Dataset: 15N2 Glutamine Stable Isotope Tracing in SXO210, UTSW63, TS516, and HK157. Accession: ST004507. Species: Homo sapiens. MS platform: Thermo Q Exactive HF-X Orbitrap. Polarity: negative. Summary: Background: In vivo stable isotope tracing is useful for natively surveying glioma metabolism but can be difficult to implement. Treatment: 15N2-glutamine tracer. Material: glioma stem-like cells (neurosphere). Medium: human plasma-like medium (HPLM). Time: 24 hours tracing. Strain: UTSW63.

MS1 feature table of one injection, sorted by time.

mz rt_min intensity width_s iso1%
196.904 14.05 4.7e4 44 -
280.957 14.05 3.9e4 83 -
124.040 14.07 1.1e5 98 -
120.972 14.07 6.4e4 79 -
224.849 14.07 5.7e4 9 -
157.050 14.09 4.2e4 43 -
72.009 14.09 3.4e4 37 -
101.079 14.11 3.7e4 12 -
73.041 14.11 3.3e4 54 -
185.082 14.11 3.2e4 126 -
234.999 14.13 4.6e4 35 -
96.977 14.15 4.7e4 16 -
334.968 14.15 4.4e4 84 -
237.091 14.15 3.4e4 40 -
352.925 14.17 1.3e5 129 -
588.817 14.17 4.2e4 171 -
410.928 14.19 6.6e4 103 -
370.935 14.21 9.3e4 42 -
122.024 14.21 9.0e4 258 -
87.045 14.23 6.1e5 60 -
166.054 14.23 2.2e5 62 -
184.938 14.23 5.4e4 97 -
219.006 14.23 3.6e4 46 -
154.966 14.23 3.3e4 32 -
127.001 14.24 3.4e4 49 -
141.013 14.24 3.3e4 127 -
208.934 14.28 5.2e5 129 -
292.958 14.28 2.3e5 133 -
200.912 14.28 5.2e4 110 -
179.058 14.28 3.5e4 29 -
130.087 14.28 3.2e4 64 -
250.947 14.30 6.0e5 166 -
139.007 14.30 5.5e4 56 -
73.041 14.30 3.8e4 18 -
352.883 14.30 3.7e4 88 -
137.035 14.30 3.3e4 22 -
252.944 14.32 4.9e4 95 -
354.921 14.32 4.1e4 112 -
135.045 14.32 3.4e4 44 -
141.020 14.32 3.2e4 17 -
155.037 14.34 3.6e4 28 -
224.849 14.36 5.3e4 28 -
119.059 14.36 5.2e4 29 -
141.048 14.36 5.1e4 15 -
236.105 14.36 3.8e4 25 -
237.124 14.36 3.8e4 136 -
119.038 14.36 3.5e4 11 -
194.956 14.36 3.5e4 30 -
181.018 14.36 3.4e4 81 -
222.028 14.38 1.0e5 140 -
179.009 14.38 3.8e4 91 -
94.993 14.40 5.1e5 33 -
136.015 14.40 5.1e5 34 -
408.899 14.40 1.8e5 127 -
390.888 14.40 4.2e4 14 -
488.905 14.40 3.4e4 42 -
214.981 14.42 4.4e5 140 -
286.912 14.42 1.1e5 118 -
191.023 14.42 3.2e4 74 -
256.991 14.44 3.5e5 147 -
196.970 14.44 1.1e5 147 -
329.924 14.46 1.7e5 155 -
448.870 14.46 6.1e4 57 -
371.880 14.46 5.8e4 94 -
224.850 14.46 4.6e4 8 -
186.933 14.46 3.3e4 27 -
99.006 14.48 5.1e5 34 -
430.860 14.48 6.1e4 81 -
407.901 14.50 2.6e5 132 -
155.004 14.50 8.1e4 19 -
92.011 14.63 2.8e5 5 -
169.992 14.65 5.0e5 8 -
101.061 14.65 3.7e5 6 -
168.986 14.65 9.5e4 6 -
73.017 14.65 4.8e4 5 -
385.109 14.67 1.2e5 9 14
168.978 14.67 3.9e4 8 -
240.059 14.71 3.4e5 12 -
224.028 14.71 3.1e5 11 -
241.056 14.71 2.3e5 12 -
225.025 14.71 2.1e5 11 -
165.040 14.71 1.9e5 14 -
76.988 14.71 1.7e5 11 -
165.986 14.71 1.6e5 14 -
313.078 14.71 1.2e5 12 -
237.080 14.71 1.2e5 10 -
196.984 14.71 9.4e4 12 -
115.076 14.71 7.5e4 14 -
96.244 14.71 7.2e4 14 -
221.024 14.71 6.6e4 10 -
297.047 14.71 6.3e4 11 -
98.024 14.71 5.8e4 14 -
362.969 14.71 4.7e4 10 -
149.009 14.71 4.5e4 11 -
96.245 14.71 4.0e4 14 -
116.997 14.71 4.0e4 14 -
246.981 14.71 3.9e4 12 -
163.061 14.73 6.2e5 10 -
101.061 14.73 5.4e5 10 5
196.059 14.73 3.2e5 12 -
87.045 14.73 1.9e5 15 -
75.009 14.73 7.1e4 6 -
402.084 14.73 6.6e4 9 25
164.061 14.73 5.1e4 11 -
224.849 14.73 4.9e4 14 -
75.962 14.73 4.4e4 9 -
165.058 14.73 3.9e4 10 -
400.966 14.73 3.8e4 9 -
85.004 14.73 3.7e4 9 -
168.948 14.77 2.9e5 6 -
78.919 14.77 6.1e4 10 -
182.964 14.77 3.7e4 10 -
169.029 14.79 3.6e5 7 -
385.108 14.79 2.2e5 5 -
384.828 14.79 1.7e5 18 -
91.022 14.79 1.3e5 12 -
240.063 14.79 1.3e5 14 -
168.994 14.79 1.1e5 9 -
224.031 14.79 1.1e5 10 -
384.990 14.79 9.7e4 14 -
270.078 14.79 7.9e4 14 -
334.974 14.79 5.2e4 10 -
169.003 14.79 4.7e4 12 -
164.065 14.79 3.3e4 11 -
224.848 15.00 7.8e4 9 -
78.919 15.00 6.1e4 26 -
111.006 15.00 4.0e4 16 -
196.059 15.02 4.2e5 22 6
385.114 15.02 2.6e5 6 -
80.917 15.02 7.3e4 27 -
75.962 15.02 5.6e4 15 -
149.009 15.04 9.1e4 11 -
116.997 15.04 5.9e4 15 -
223.021 15.04 5.3e4 9 -
385.009 15.06 6.4e4 9 -
384.927 15.06 6.3e4 26 -
116.928 15.06 5.1e4 7 -
74.991 15.06 3.5e4 21 -
384.937 15.06 3.5e4 13 -
168.985 15.08 3.3e5 13 -
169.001 15.08 1.1e5 29 -
385.013 15.08 7.0e4 26 -
385.109 15.10 3.2e5 11 -
402.084 15.12 7.0e4 19 -
168.948 15.14 4.1e5 11 -
239.064 15.14 3.6e4 21 -
92.011 15.16 2.6e5 16 -
241.062 15.16 3.6e4 18 -
223.089 15.16 3.3e4 16 -
239.128 15.16 3.3e4 26 -
168.977 15.18 1.1e5 20 -
221.024 15.24 3.7e5 7 -
119.035 15.24 2.5e5 8 -
168.997 15.27 6.9e4 6 -
384.999 15.27 4.6e4 10 -
73.029 15.29 4.6e5 12 -
94.997 15.29 4.0e4 13 -
168.948 15.31 4.3e5 11 -
93.017 15.33 4.8e4 16 -
384.949 15.37 5.2e4 21 -
165.986 15.41 5.8e5 5 -
196.059 15.41 5.2e5 6 -
224.028 15.41 4.4e5 7 -
92.011 15.41 4.3e5 6 12
196.984 15.41 3.0e5 6 -
237.080 15.41 2.4e5 7 -
149.009 15.41 1.7e5 9 -
270.078 15.41 1.6e5 6 -
224.848 15.41 1.2e5 10 -
362.969 15.41 8.1e4 9 -
400.966 15.41 7.4e4 9 -
221.049 15.41 7.1e4 8 -
126.019 15.41 6.8e4 10 -
116.997 15.41 5.7e4 7 -
197.058 15.41 5.6e4 6 -
184.984 15.41 5.2e4 12 -
356.979 15.41 4.4e4 21 -
121.066 15.41 4.3e4 15 -
165.040 15.43 5.6e5 9 -
240.059 15.43 5.4e5 7 -
76.988 15.43 5.3e5 5 -
98.025 15.43 3.5e5 10 -
91.022 15.43 2.9e5 9 -
84.009 15.43 2.2e5 8 -
313.078 15.43 1.9e5 7 -
96.244 15.43 1.7e5 20 -
167.020 15.43 1.5e5 10 -
97.040 15.43 1.5e5 9 -
85.004 15.43 1.3e5 8 -
297.047 15.43 1.2e5 8 -
75.009 15.43 1.2e5 9 -
73.017 15.43 1.1e5 8 -
225.007 15.43 9.8e4 10 -
96.245 15.43 9.6e4 20 -
246.981 15.43 9.4e4 9 -
72.993 15.43 9.2e4 10 -
116.035 15.43 8.5e4 9 -
114.019 15.43 8.3e4 12 -
241.039 15.43 8.3e4 15 -
80.917 15.43 7.5e4 7 -
101.058 15.43 7.1e4 9 -
138.031 15.43 6.6e4 8 -
142.051 15.43 6.1e4 9 -
371.065 15.43 5.4e4 7 -
314.077 15.43 4.9e4 10 -
127.051 15.43 4.6e4 13 -
127.015 15.43 4.4e4 9 -
147.030 15.43 4.0e4 12 -
75.962 15.43 3.9e4 9 -
90.042 15.43 3.9e4 12 -
162.067 15.43 3.4e4 7 -
78.967 15.43 3.3e4 12 -
105.019 15.43 3.3e4 12 -
136.019 15.43 3.2e4 14 -
94.993 15.45 6.4e5 8 -
91.030 15.45 3.5e5 9 -
92.025 15.45 2.5e5 9 -
96.009 15.45 1.9e5 9 -
134.036 15.45 1.9e5 8 -
108.020 15.45 1.6e5 8 -
107.025 15.45 1.6e5 8 -
111.020 15.45 1.5e5 9 -
148.051 15.45 1.4e5 8 -
122.036 15.45 1.3e5 8 -
95.025 15.45 1.1e5 7 -
112.999 15.45 1.1e5 10 -
117.019 15.45 1.0e5 9 -
137.035 15.45 9.8e4 8 -
121.040 15.45 7.9e4 8 -
299.002 15.45 7.7e4 10 -
130.041 15.45 7.4e4 8 -
123.020 15.45 7.0e4 8 -
145.051 15.45 6.9e4 6 -
150.030 15.45 6.5e4 7 -
299.026 15.45 6.5e4 9 -
100.040 15.45 6.4e4 10 -
100.004 15.45 5.7e4 9 -
110.024 15.45 5.1e4 9 -
154.062 15.45 5.1e4 7 -
122.024 15.45 4.6e4 10 -
146.036 15.45 4.4e4 6 -
155.046 15.45 4.3e4 9 -
134.047 15.45 4.0e4 19 -
300.891 15.45 3.9e4 22 -
178.030 15.45 3.9e4 15 -
151.061 15.45 3.6e4 8 -
157.051 15.45 3.3e4 9 -
189.078 15.45 3.2e4 6 -
109.040 15.47 6.2e5 9 8
136.051 15.47 1.4e5 9 -
169.002 15.47 1.2e5 9 -
124.051 15.47 1.2e5 7 -
110.036 15.47 1.1e5 9 -
105.046 15.47 1.1e5 9 -
125.035 15.47 1.0e5 8 -
107.036 15.47 1.0e5 7 -
120.056 15.47 8.6e4 8 -
334.974 15.47 7.9e4 16 -
118.041 15.47 6.7e4 8 -
164.046 15.47 6.3e4 7 -
143.071 15.47 5.3e4 13 -
140.046 15.47 5.2e4 9 -
224.845 15.47 5.1e4 6 -
152.046 15.47 4.8e4 7 -
199.170 15.47 4.7e4 9 -
171.139 15.47 4.5e4 9 -
127.020 15.47 4.2e4 12 -
161.047 15.47 3.5e4 6 -
98.036 15.47 3.4e4 8 -
168.947 15.49 4.9e5 6 5
164.061 15.49 1.9e5 13 -
132.056 15.49 1.5e5 8 -
113.035 15.49 1.2e5 10 -
78.959 15.49 1.2e5 8 -
99.020 15.49 1.1e5 9 -
88.004 15.49 1.1e5 16 -
93.009 15.49 7.4e4 9 -
139.051 15.49 6.0e4 9 -
150.067 15.49 5.3e4 7 -
124.040 15.49 5.3e4 10 -
115.051 15.49 5.2e4 9 -
171.067 15.49 4.9e4 6 -
131.035 15.49 3.8e4 8 -
135.045 15.49 3.8e4 13 -
112.040 15.49 3.6e4 8 -
212.979 15.49 3.2e4 7 -
86.025 15.51 3.0e5 9 -
82.030 15.51 2.0e5 9 -
138.067 15.51 8.7e4 7 -
263.035 15.51 8.6e4 14 -
164.011 15.51 8.5e4 6 -
184.961 15.51 8.3e4 12 -
244.982 15.51 7.6e4 12 -
102.019 15.51 7.1e4 10 -
134.973 15.51 5.7e4 12 -
157.087 15.51 4.8e4 6 -
84.028 15.51 4.5e4 8 -
129.019 15.51 4.5e4 10 -
112.004 15.51 4.5e4 10 -
99.009 15.51 4.2e4 12 -
182.964 15.53 2.6e5 12 -
242.985 15.53 2.2e5 10 -
74.025 15.53 1.3e5 9 -
131.089 15.53 6.2e4 12 -
156.001 15.53 6.1e4 9 -
179.056 15.53 6.0e4 6 -
72.009 15.53 4.9e4 12 -
115.999 15.53 4.6e4 9 -
144.975 15.53 4.6e4 16 -
138.019 15.53 4.4e4 10 -
338.988 15.53 4.4e4 15 -
348.000 15.53 4.4e4 7 -
77.969 15.53 4.2e4 10 -
132.030 15.53 3.3e4 9 -
